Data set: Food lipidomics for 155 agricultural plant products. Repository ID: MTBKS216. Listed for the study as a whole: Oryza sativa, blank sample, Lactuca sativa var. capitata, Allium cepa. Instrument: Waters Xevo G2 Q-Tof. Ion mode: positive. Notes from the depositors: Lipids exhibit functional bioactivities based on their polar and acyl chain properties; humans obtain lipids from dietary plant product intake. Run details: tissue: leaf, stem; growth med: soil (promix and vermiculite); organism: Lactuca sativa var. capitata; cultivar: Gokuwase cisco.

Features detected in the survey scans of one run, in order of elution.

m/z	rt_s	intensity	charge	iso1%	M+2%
144.9796	69	4.7e2	-	-	-
155.1089	69	3.0e2	-	-	-
453.2982	69	5.2e2	-	-	-
297.1982	69	3.6e2	-	-	-
155.9734	70	4.5e2	-	-	-
221.1151	70	3.4e2	-	-	-
220.1105	70	9.9e2	-	-	-
392.2619	70	4.8e2	-	-	-
182.9842	70	4.3e2	-	-	-
309.2228	71	4.1e2	-	-	-
316.2872	71	1.1e3	-	-	-
190.9588	71	7.9e2	-	-	-
391.2665	72	8.9e2	-	-	-
188.9583	72	8.6e2	-	-	-
182.9875	72	5.5e2	-	-	-
153.1275	72	3.8e2	-	-	-
373.2540	72	7.3e2	-	-	-
600.4207	73	5.8e2	-	-	-
677.3829	73	3.1e2	-	-	-
149.9319	73	1.0e3	-	-	-
601.4133	73	7.1e2	-	-	-
146.9839	73	3.3e2	-	-	-
699.3655	73	3.3e2	-	-	-
353.2771	74	3.5e2	-	-	-
170.1282	74	7.4e2	-	-	-
188.9622	74	6.6e2	-	-	-
169.0825	74	5.7e2	-	-	-
146.9801	74	4.1e2	-	-	-
200.2011	74	3.8e2	-	-	-
169.1245	74	3.1e2	-	-	-
149.9288	74	1.0e3	-	-	-
316.3185	74	4.4e2	-	-	-
259.1910	74	3.7e2	-	-	-
694.3986	75	1.0e3	-	-	-
199.1710	75	8.0e2	-	-	-
353.2624	75	4.0e2	-	-	-
317.2976	76	5.6e2	-	-	-
192.0694	79	3.9e2	-	-	-
353.2705	81	4.8e2	-	-	-
618.4256	83	6.6e2	1	51	-
